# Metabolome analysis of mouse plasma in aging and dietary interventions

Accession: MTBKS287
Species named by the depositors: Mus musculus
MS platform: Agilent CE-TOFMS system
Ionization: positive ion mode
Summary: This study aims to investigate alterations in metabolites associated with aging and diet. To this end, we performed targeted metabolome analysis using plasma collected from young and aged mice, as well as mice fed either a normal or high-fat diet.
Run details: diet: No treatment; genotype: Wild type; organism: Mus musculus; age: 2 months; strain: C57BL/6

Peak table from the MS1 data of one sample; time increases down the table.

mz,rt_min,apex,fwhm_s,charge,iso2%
239.081,36.34,3.3e3,15,-,-
213.071,36.34,3.1e3,6,-,-
166.549,36.34,2.8e3,17,-,-
160.052,36.34,2.8e3,29,-,-
241.100,36.34,2.4e3,13,-,-
65.972,36.35,8.1e3,5,-,-
238.083,36.35,6.7e3,30,-,-
115.254,36.35,6.2e3,7,-,-
151.094,36.35,5.4e3,1667,-,-
205.071,36.35,3.3e3,31,-,-
197.589,36.35,2.2e3,13,-,-
209.566,36.36,2.3e3,5,-,-
66.315,36.37,5.6e3,5,-,-
93.416,36.38,8.3e3,6,-,-
68.073,36.38,2.3e3,10,-,-
385.292,36.39,3.5e3,5,-,-
193.091,36.41,4.0e3,26,-,-
115.328,36.43,5.0e3,5,-,-
66.893,36.43,2.9e3,6,-,-
135.069,36.43,2.4e3,14,-,-
58.037,36.43,2.2e3,29,-,-
77.058,36.44,2.3e3,39,-,-
328.073,36.45,2.9e3,15,-,-
112.066,36.45,2.8e3,19,-,-
134.084,36.45,2.3e3,15,-,-
115.254,36.46,7.5e3,3,-,-
185.385,36.46,3.2e3,8,-,-
330.048,36.46,2.3e3,19,-,-
246.073,36.47,9.0e3,30,-,-
283.091,36.47,7.0e3,23,-,-
290.079,36.47,6.5e3,25,-,-
163.132,36.47,5.1e3,13,-,-
336.099,36.47,4.4e3,13,-,-
344.596,36.47,4.0e3,20,2,-
158.161,36.47,3.1e3,5,-,-
275.098,36.47,2.9e3,22,-,-
215.072,36.47,2.3e3,17,-,-
66.286,36.48,5.9e3,6,-,-
284.102,36.48,5.1e3,24,-,-
73.064,36.48,4.4e3,8,-,-
371.112,36.48,4.2e3,21,-,-
292.100,36.48,4.0e3,9,-,-
282.595,36.48,3.9e3,20,-,-
298.082,36.48,3.7e3,32,-,-
149.077,36.48,2.2e3,25,-,-
66.973,36.49,2.7e3,7,-,-
246.579,36.49,2.2e3,5,-,-
317.086,36.50,5.1e3,31,-,-
328.105,36.50,3.0e3,23,-,-
65.996,36.51,7.4e3,5,-,-
66.024,36.51,7.0e3,3,-,-
384.124,36.51,6.9e3,21,-,-
103.039,36.51,6.3e3,21,-,-
219.037,36.51,3.9e3,18,-,-
168.099,36.51,2.7e3,18,-,-
328.067,36.51,2.5e3,15,-,-
75.223,36.51,2.4e3,17,-,-
165.078,36.51,2.4e3,21,-,-
288.077,36.53,6.4e3,19,-,-
289.094,36.53,4.0e3,23,-,-
290.586,36.53,2.6e3,19,-,-
238.583,36.53,2.4e3,23,-,-
369.103,36.53,2.4e3,7,-,-
387.114,36.54,2.5e3,11,-,-
409.163,36.54,2.4e3,13,-,-
133.055,36.54,2.4e3,11,-,-
191.117,36.54,2.2e3,10,-,-
209.560,36.55,6.3e3,20,-,-
336.105,36.55,4.6e3,16,2,-
373.123,36.55,3.6e3,18,-,-
246.573,36.55,2.6e3,23,-,-
123.067,36.55,2.4e3,25,-,-
97.031,36.57,6.8e3,19,-,-
201.570,36.57,6.4e3,17,-,-
405.101,36.57,4.8e3,21,-,-
66.851,36.57,3.0e3,5,-,-
146.056,36.58,5.4e3,25,-,-
115.285,36.59,5.5e3,3,-,-
326.120,36.59,4.2e3,21,-,-
391.119,36.59,2.9e3,15,-,-
97.028,36.60,6.7e3,7,-,-
202.564,36.60,3.3e3,13,-,-
385.284,36.61,3.8e3,10,-,-
256.107,36.61,2.5e3,23,-,-
215.073,36.61,2.2e3,7,-,-
387.611,36.63,3.8e3,17,2,-
425.111,36.63,2.3e3,21,-,-
398.113,36.64,7.1e3,17,1,-
55.035,36.64,7.0e3,23,-,-
66.474,36.64,4.6e3,5,-,-
128.037,36.64,2.4e3,21,-,-
387.108,36.65,3.0e3,5,-,-
379.620,36.65,2.5e3,17,-,-
65.977,36.66,7.9e3,7,-,-
107.069,36.66,5.1e3,49,-,-
282.589,36.66,3.0e3,7,-,-
337.092,36.67,3.8e3,31,-,-
68.022,36.68,3.5e3,6,-,-
245.578,36.68,2.2e3,21,-,-
197.224,36.70,2.2e3,17,-,-
310.237,36.71,4.3e3,48,-,-
385.291,36.71,3.2e3,47,-,-
369.302,36.73,6.0e3,221,-,-
169.037,36.73,3.5e3,11,-,-
66.926,36.73,3.1e3,8,-,-
284.102,36.75,3.4e3,5,-,-
204.577,36.75,2.3e3,7,-,-
297.245,36.77,4.7e3,25,-,-
171.091,36.79,2.7e3,15,-,-
67.423,36.80,2.4e3,5,-,-
66.432,36.81,5.7e3,5,-,-
210.064,36.81,4.7e3,15,-,-
169.044,36.83,3.3e3,41,-,-
253.078,36.84,6.7e3,14,-,-
105.055,36.84,5.0e3,13,-,-
67.380,36.84,2.3e3,4,-,-
254.080,36.85,2.2e3,11,-,-
66.024,36.86,9.1e3,9,-,-
107.073,36.86,4.1e3,8,-,-
66.978,36.86,3.2e3,6,-,-
87.043,36.88,8.2e3,15,-,-
66.333,36.89,6.4e3,5,-,-
66.813,36.89,3.6e3,7,-,-
197.229,36.89,2.2e3,26,-,-
161.032,36.90,7.3e3,9,-,-
68.020,36.90,4.0e3,7,-,-
67.314,36.90,2.6e3,4,-,-
269.058,36.91,9.0e3,12,-,-
112.028,36.91,8.2e3,17,-,-
107.069,36.91,4.2e3,8,-,-
179.074,36.91,3.1e3,16,-,-
219.061,36.91,2.4e3,10,-,-
161.037,36.93,8.3e3,8,-,-
163.020,36.93,4.4e3,5,-,-
133.041,36.94,7.5e3,9,-,-
97.173,36.94,3.7e3,18,-,-
158.082,36.96,4.2e3,14,-,-
251.096,36.96,2.5e3,9,-,-
66.362,36.97,6.1e3,5,-,-
66.432,36.97,5.6e3,7,-,-
68.020,36.99,4.0e3,5,-,-
67.219,36.99,2.9e3,4,-,-
87.077,36.99,2.5e3,3,-,-
158.053,37.01,7.0e3,11,-,-
163.020,37.03,4.1e3,26,-,-
64.016,37.04,2.9e3,27,-,-
135.028,37.04,2.4e3,5,-,-
267.229,37.06,2.2e3,26,-,-
129.033,37.08,4.5e3,16,-,-
66.512,37.09,5.1e3,7,-,-
68.016,37.09,4.1e3,9,-,-
66.757,37.09,3.7e3,6,-,-
94.061,37.09,2.8e3,9,-,-
87.081,37.09,2.5e3,11,-,-
253.085,37.10,2.5e3,7,-,-
111.066,37.11,2.4e3,6,-,-
153.036,37.13,5.3e3,21,-,-
153.031,37.14,5.3e3,9,-,-
116.996,37.14,3.9e3,4,-,-
134.039,37.14,2.3e3,32,-,-
152.047,37.15,2.2e3,41,-,-
107.069,37.18,3.9e3,9,-,-
66.832,37.19,3.7e3,4,-,-
122.059,37.19,2.2e3,11,-,-
66.230,37.20,8.1e3,11,-,-
67.465,37.20,2.2e3,15,-,-
66.029,37.21,8.9e3,19,-,-
67.361,37.21,2.5e3,7,-,-
66.512,37.23,5.1e3,4,-,-
179.036,37.23,2.8e3,25,-,-
67.323,37.23,2.5e3,5,-,-
87.080,37.24,2.6e3,16,-,-
203.073,37.24,2.3e3,9,-,-
165.063,37.25,5.4e3,39,-,-
153.008,37.25,5.3e3,32,-,-
134.997,37.25,5.0e3,29,-,-
84.963,37.25,2.5e3,26,-,-
94.057,37.25,2.4e3,4,-,-
269.058,37.25,2.3e3,6,-,-
151.095,37.26,4.3e3,49,-,-
219.055,37.26,3.9e3,29,-,-
68.022,37.26,3.9e3,7,-,-
162.991,37.26,3.8e3,35,-,-
135.028,37.26,3.1e3,21,-,-
67.342,37.26,2.7e3,7,-,-
83.150,37.28,2.6e3,36,-,-
64.891,37.28,2.2e3,5,-,-
68.017,37.29,4.3e3,7,-,-
425.219,37.30,7.4e3,5,-,-
66.578,37.31,4.5e3,4,-,-
97.203,37.31,2.5e3,9,-,-
67.607,37.31,2.2e3,5,-,-
125.044,37.33,2.4e3,39,-,-
93.020,37.36,6.6e3,69,-,-
359.239,37.36,6.1e3,18,-,-
153.031,37.36,5.4e3,6,-,-
97.211,37.36,2.5e3,5,-,-
107.073,37.37,3.7e3,11,-,-
197.224,37.38,2.6e3,21,-,-
153.035,37.40,5.1e3,15,-,-
